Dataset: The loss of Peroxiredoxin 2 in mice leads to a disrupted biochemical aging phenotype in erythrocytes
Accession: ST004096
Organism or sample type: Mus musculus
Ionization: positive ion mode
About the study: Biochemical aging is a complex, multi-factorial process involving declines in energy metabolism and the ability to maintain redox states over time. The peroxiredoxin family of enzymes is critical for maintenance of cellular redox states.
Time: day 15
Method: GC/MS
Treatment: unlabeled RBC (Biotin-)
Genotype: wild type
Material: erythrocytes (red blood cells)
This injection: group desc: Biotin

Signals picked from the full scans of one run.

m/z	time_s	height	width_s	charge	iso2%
116.1	192	4.9e5	2	-	-
149.1	196	3.2e5	1	-	-
151.0	197	4.1e5	1	1	-
56.1	198	1.1e6	1	-	-
144.1	198	4.8e5	1	-	-
69.1	198	5.8e5	1	-	-
89.1	198	1.2e6	1	1	8
59.1	198	3.7e5	3	-	-
204.2	199	4.1e5	1	-	-
100.0	199	3.6e5	3	-	-
143.1	201	4.9e5	1	-	-
146.2	202	6.7e5	2	-	-
147.1	202	1.1e7	1	1	6
66.0	202	1.0e6	1	-	-
203.2	202	8.8e5	1	1	21
114.1	202	5.3e5	1	-	-
131.1	202	4.1e5	1	-	-
120.1	203	4.1e5	1	1	-
170.0	203	3.6e5	2	-	-
58.1	203	9.3e6	1	-	-
101.1	203	7.4e6	1	-	-
86.1	203	4.0e6	1	1	-
72.0	203	3.2e6	2	-	-
56.1	203	8.7e5	2	-	-
57.2	203	7.8e5	2	-	-
142.5	204	4.5e5	2	-	-
100.1	204	1.1e6	2	-	-
157.7	204	8.9e5	1	-	-
142.2	204	8.8e5	1	-	-
55.1	204	5.4e5	1	-	-
73.0	205	2.7e7	1	-	-
70.1	205	2.0e7	1	1	-
144.1	205	1.4e7	1	1	5
159.1	205	8.5e6	1	1	4
75.0	205	6.2e6	1	1	-
116.0	205	5.0e6	1	1	5
102.1	205	4.5e6	1	1	5
69.0	205	4.1e6	1	-	-
74.1	205	3.6e6	1	-	-
158.2	205	2.3e6	1	-	-
59.1	205	2.2e6	1	-	-
143.1	205	9.5e5	2	-	-
68.1	205	9.2e5	1	-	-
131.2	205	5.7e5	1	-	-
61.1	205	5.5e5	1	1	-
64.5	205	5.4e5	1	-	-
60.1	205	5.1e5	1	-	-
115.2	205	4.2e5	2	-	-
54.1	205	3.2e5	2	-	-
130.1	207	4.4e6	1	1	3
158.1	207	6.1e5	1	-	-
59.1	207	5.4e5	1	-	-
174.1	210	2.0e7	1	1	9
73.0	210	1.6e7	1	1	-
100.0	210	1.5e7	1	1	5
59.1	210	5.3e6	1	1	4
86.1	210	3.5e6	1	1	4
173.2	210	2.1e6	1	-	-
99.3	210	1.1e6	2	-	-
189.2	210	1.0e6	1	-	-
172.4	210	8.5e5	1	-	-
117.1	210	7.9e5	1	-	-
98.7	210	5.3e5	1	-	-
116.1	210	5.2e5	1	-	-
171.6	210	4.1e5	1	-	-
79.7	210	3.5e5	1	-	-
115.1	210	3.5e5	1	-	-
158.1	210	3.1e5	1	1	14
130.0	210	2.1e6	1	-	-
131.1	210	7.5e5	1	-	-
58.1	210	5.6e5	2	-	-
114.1	210	5.3e5	2	-	-
128.9	210	2.9e5	2	-	-
112.1	211	7.8e5	1	-	-
55.1	211	6.9e5	1	-	-
56.1	211	1.4e7	1	1	-
71.1	211	5.9e6	1	-	-
113.1	211	5.3e6	1	-	-
70.1	211	2.1e6	1	-	-
54.1	211	7.1e5	1	-	-
69.1	211	4.8e5	2	-	-
85.1	211	3.7e5	2	-	-
68.1	211	3.1e5	1	-	-
163.1	212	1.6e6	1	1	10
171.1	213	4.5e6	1	1	-
170.2	213	4.2e5	1	-	-
157.2	213	8.3e5	3	-	-
144.1	213	7.3e7	1	1	4
158.1	213	2.3e7	1	1	4
142.8	213	4.2e6	2	-	-
100.1	213	3.7e6	1	-	-
98.1	213	2.1e6	1	-	-
114.1	213	1.3e6	1	-	-
141.8	213	1.2e6	2	-	-
69.1	213	9.5e5	1	-	-
128.1	213	8.8e5	2	-	-
173.2	213	6.7e5	2	1	3
116.1	213	6.4e5	1	1	6
130.1	213	5.4e5	1	-	-
99.1	213	4.6e5	2	-	-
87.1	213	4.5e5	1	-	-
68.1	213	3.7e5	1	-	-
155.2	213	3.1e5	2	-	-
73.0	214	8.5e7	1	1	3
59.1	214	1.0e7	1	1	3
102.1	214	4.6e6	1	1	3
70.1	214	4.6e6	1	-	-
142.2	214	2.4e6	2	-	-
58.1	214	2.2e6	1	-	-
86.1	214	2.2e6	1	-	-
56.1	214	2.0e6	1	-	-
57.1	214	1.9e6	1	-	-
55.1	214	1.4e6	1	-	-
156.3	214	1.2e6	1	-	-
101.2	214	1.1e6	1	-	-
84.1	214	1.1e6	1	-	-
64.6	214	8.6e5	1	-	-
113.6	214	8.5e5	1	-	-
141.0	214	6.3e5	1	-	-
115.1	214	4.9e5	1	-	-
54.1	214	4.0e5	1	-	-
85.1	214	3.8e5	1	-	-
155.7	214	4.1e5	1	-	-
75.0	219	8.5e5	4	-	-
87.1	219	3.6e6	1	1	1
58.1	219	2.8e6	1	-	-
74.1	219	8.5e5	3	-	-
86.1	219	4.9e5	2	-	-
55.1	219	3.7e5	2	-	-
72.1	220	4.8e6	1	-	-
71.2	220	6.3e5	1	-	-
130.1	220	4.2e6	1	1	5
158.0	220	7.5e5	1	1	6
59.1	220	6.2e5	2	-	-
116.1	220	3.8e5	1	-	-
281.1	222	2.1e6	1	1	13
86.2	222	2.3e6	1	1	-
58.1	222	4.7e5	1	-	-
85.5	222	3.8e5	1	-	-
220.4	223	8.9e5	1	-	-
73.0	223	9.0e6	1	1	-
221.1	223	7.9e6	1	1	13
263.2	223	1.1e6	1	1	9
133.0	223	8.0e5	1	1	7
205.1	223	7.0e5	1	1	-
175.1	223	5.0e5	1	1	22
189.1	223	4.7e5	1	-	-
191.1	223	4.5e5	1	-	-
262.1	223	4.4e5	1	-	-
59.1	223	3.4e5	1	-	-
219.8	223	3.8e5	2	-	-
146.8	227	3.6e5	2	-	-
115.1	233	3.0e6	1	1	-
100.1	233	8.7e5	1	1	7
58.1	233	1.5e7	2	1	-
86.1	233	5.0e6	1	1	2
72.1	233	4.4e6	2	-	-
57.1	233	1.3e6	1	-	-
198.2	233	9.1e5	1	1	-
78.0	233	7.9e5	1	1	-
182.5	233	3.6e5	1	-	-
55.1	233	3.1e5	2	-	-
56.1	233	2.4e6	1	-	-
69.0	233	2.4e6	1	-	-
183.1	233	2.3e6	1	1	-
126.0	233	2.1e6	2	1	-
85.2	233	1.2e6	1	-	-
169.1	233	8.7e5	1	1	-
70.1	233	6.3e5	1	-	-
71.1	233	5.7e5	1	-	-
281.1	234	3.6e5	2	-	-
75.0	238	1.0e6	1	-	-
157.2	238	4.8e5	1	1	10
129.1	238	4.3e5	1	-	-
72.1	242	3.3e6	1	-	-
86.2	242	9.1e5	1	-	-
126.1	242	8.1e5	1	1	-
58.1	242	7.9e5	1	-	-
56.1	242	6.7e5	1	-	-
73.0	245	2.2e7	1	1	5
147.1	245	1.6e7	1	1	8
174.1	245	3.7e6	1	1	8
262.2	245	3.3e6	1	-	-
151.1	245	3.3e6	1	1	8
77.0	245	2.7e6	1	1	3
266.1	245	1.4e6	1	1	13
145.8	245	1.3e6	1	-	-
131.1	245	1.3e6	1	-	-
263.2	245	1.1e6	1	-	-
221.1	245	9.8e5	1	-	-
146.3	245	9.3e5	2	-	-
59.1	245	7.0e5	1	1	16
133.1	245	6.5e5	1	-	-
150.1	245	6.2e5	1	-	-
158.1	245	5.3e5	1	-	-
264.2	245	4.4e5	1	-	-
115.0	245	4.3e5	1	-	-
261.6	245	3.9e5	2	-	-
144.9	245	3.5e5	1	-	-
222.2	245	3.5e5	1	-	-
135.0	245	3.3e5	1	-	-
72.0	245	2.1e6	1	-	-
100.0	245	2.0e6	1	1	9
168.1	245	6.0e5	1	1	-
117.1	245	4.2e5	1	-	-
224.1	245	3.3e5	1	-	-
207.1	249	1.4e6	1	1	15
318.1	252	3.1e5	1	1	11
86.2	253	9.5e5	1	1	-
207.1	259	1.4e6	2	1	11
174.1	260	9.6e5	1	1	6
130.1	260	6.8e5	1	-	-
189.3	262	4.6e5	1	-	-
115.9	262	4.5e5	1	-	-
73.0	262	2.6e7	1	1	9
147.1	262	1.9e7	1	1	8
117.0	262	1.5e7	1	1	4
191.1	262	3.2e6	1	-	-
190.1	262	2.6e6	1	-	-
66.1	262	2.1e6	1	1	1
133.0	262	1.3e6	1	1	8
145.8	262	1.2e6	1	-	-
59.1	262	1.2e6	1	-	-
192.2	262	8.7e5	1	-	-
131.1	262	8.3e5	1	-	-
88.1	262	7.3e5	1	-	-
219.1	262	7.0e5	1	1	11
71.3	262	6.9e5	2	-	-
55.1	262	5.7e5	1	-	-
115.2	262	5.7e5	1	-	-
58.1	262	5.4e5	2	-	-
145.0	262	5.0e5	1	-	-
101.1	262	3.4e5	1	-	-
87.0	262	3.2e5	1	-	-
132.1	262	3.1e5	1	-	-
72.1	262	1.9e6	2	-	-
221.1	266	7.9e5	1	1	12
188.1	268	6.6e5	1	-	-
73.0	268	1.3e7	1	1	6
147.1	268	3.1e6	1	1	8
103.0	268	2.2e6	1	1	10
192.1	268	1.8e6	1	1	10
72.2	268	1.6e6	2	-	-
77.0	268	1.4e6	1	1	4
272.1	268	6.7e5	1	1	9
242.1	268	4.5e5	1	1	9
100.0	268	4.4e5	1	-	-
102.1	268	3.5e5	1	-	-
56.1	268	3.4e5	1	-	-
225.1	269	3.2e5	2	1	27
146.7	279	4.4e5	3	-	-
143.1	282	2.6e6	1	1	7
75.0	282	9.6e5	1	-	-
188.2	282	5.5e5	1	1	13
203.2	282	3.0e5	1	1	22
70.1	282	5.2e5	1	-	-
59.1	282	3.2e5	1	-	-
84.1	284	1.9e6	2	-	-
197.1	284	1.6e6	2	-	-
86.1	284	1.7e8	1	1	-
73.0	284	7.1e7	1	1	6
198.1	284	2.4e7	1	1	4
77.0	284	2.0e7	1	1	4
58.1	284	1.4e7	1	-	-
72.1	284	1.3e7	1	-	-
56.1	284	1.2e7	1	-	-
57.1	284	8.1e6	1	-	-
127.1	284	5.8e6	1	1	9
120.0	284	5.1e6	1	1	4
130.1	284	3.9e6	1	1	5
71.1	284	3.0e6	1	-	-
170.1	284	2.5e6	2	1	5
76.1	284	2.3e6	1	-	-
59.1	284	2.3e6	1	-	-
55.1	284	1.7e6	2	-	-
113.1	284	1.6e6	2	1	-
143.0	284	1.2e6	1	-	-
63.0	284	1.1e6	1	-	-
83.2	284	8.6e5	2	-	-
99.1	284	8.3e5	1	-	-
270.2	284	8.0e5	1	1	5
100.1	284	7.6e5	1	1	19
149.1	284	5.8e5	1	-	-
107.1	284	4.8e5	1	-	-
195.4	284	4.7e5	1	-	-
68.1	284	4.7e5	2	-	-
112.2	284	4.2e5	1	-	-
269.2	284	3.9e5	1	-	-
97.1	284	3.8e5	1	-	-
60.1	284	3.0e5	1	-	-
169.4	284	3.0e5	2	-	-
85.0	285	2.6e7	1	-	-
70.1	285	8.6e6	1	-	-
69.0	285	3.3e6	1	-	-
255.2	285	2.1e6	2	1	6
196.7	285	1.3e6	1	-	-
54.1	285	1.3e6	1	-	-
50.4	285	6.6e5	1	-	-
126.1	285	5.0e5	2	-	-
81.0	285	4.6e5	1	-	-
104.0	285	4.1e5	1	-	-
135.1	285	3.6e5	2	1	5
168.9	285	3.5e5	1	-	-
61.1	285	3.2e5	1	-	-
144.1	285	3.1e5	1	-	-
145.2	285	3.1e5	2	-	-
53.1	285	2.9e5	2	-	-
119.0	285	4.1e5	1	-	-
115.2	285	7.0e5	2	-	-
116.1	286	5.2e6	1	-	-
147.1	286	2.0e6	1	1	-
117.1	286	1.1e6	1	-	-
190.2	286	5.2e5	1	-	-
118.1	286	3.0e5	2	-	-
170.1	287	5.2e5	1	1	-
86.1	290	2.9e5	1	-	-
82.1	292	1.1e6	1	-	-
83.2	292	3.5e5	1	-	-
75.1	292	1.3e6	1	-	-
67.1	292	1.1e6	1	1	-
55.1	292	1.1e6	1	-	-
81.1	292	8.6e5	1	-	-
59.1	292	4.9e5	1	-	-
74.2	293	4.0e5	1	-	-
143.1	294	2.1e6	1	1	8
70.0	294	5.3e5	1	-	-
72.1	294	4.5e5	1	-	-
188.1	294	4.3e5	1	1	-
195.2	294	4.0e5	1	1	6
102.1	295	3.4e6	1	1	4
147.1	295	1.8e6	1	1	11
72.1	295	5.0e5	1	-	-
73.0	296	3.6e6	2	1	-
188.1	301	5.4e5	1	1	-
130.2	301	5.4e5	1	-	-
174.1	301	2.9e5	1	1	-
355.1	302	3.5e5	1	1	22
267.0	302	3.4e5	2	1	27
158.1	305	6.8e5	1	1	-
116.1	305	2.9e5	1	-	-
86.1	306	1.1e6	1	1	3
191.2	308	4.4e5	1	-	-
72.2	308	3.2e5	6	-	-
147.1	319	9.6e5	2	-	-
91.1	319	3.6e6	1	-	-
92.1	319	1.9e6	1	1	-
148.1	319	1.0e6	1	-	-
65.1	319	4.3e5	1	-	-
90.2	320	4.3e5	1	-	-
73.0	326	6.1e6	1	1	10
221.1	326	2.4e6	1	1	13
225.1	326	8.0e5	1	1	13
248.1	326	7.9e5	1	1	16
336.2	326	6.6e5	1	1	18
191.1	326	3.1e5	1	-	-
205.0	326	3.0e5	1	-	-
72.0	326	3.0e5	2	-	-
126.1	327	6.5e5	2	1	10
58.1	328	3.5e5	1	-	-
248.1	334	1.1e6	1	-	-
207.1	334	9.5e5	2	-	-
72.1	334	6.1e5	1	-	-
73.0	334	6.7e6	1	1	6
221.1	334	3.6e6	1	1	17
225.1	334	1.8e6	1	-	-
226.1	334	6.0e5	1	-	-
77.1	334	5.2e5	1	1	7
224.3	334	4.8e5	1	-	-
205.2	334	4.1e5	1	-	-
220.0	334	3.9e5	1	-	-
100.0	334	3.9e5	1	-	-
336.2	334	3.4e5	1	-	-
249.1	334	3.4e5	1	-	-
198.1	337	6.8e5	1	1	6
73.0	338	5.3e6	2	1	9
147.1	338	3.2e6	1	1	9
103.1	338	7.1e5	1	1	8
151.1	338	6.7e5	1	-	-
192.2	338	6.5e5	1	1	9
77.1	338	6.0e5	2	-	-
174.1	338	5.7e5	1	-	-
281.1	339	4.7e5	1	-	-
72.1	339	4.1e5	2	-	-
206.7	341	2.9e5	3	-	-
100.1	342	4.1e5	1	1	-
211.1	348	7.4e5	1	1	12
174.2	349	1.8e6	1	1	5
73.0	349	1.7e6	1	1	-
147.1	360	2.2e6	2	1	10
189.1	360	9.2e5	1	1	16
171.1	360	5.1e5	1	-	-
146.2	360	3.9e5	2	-	-
74.1	360	3.9e5	1	-	-
100.1	368	1.0e6	1	1	-
170.2	369	5.7e5	1	1	5
312.8	372	1.8e6	1	-	-
295.3	372	1.6e6	2	-	-
210.1	372	9.0e5	1	-	-
282.2	372	8.9e5	1	-	-
293.5	372	4.6e5	2	-	-
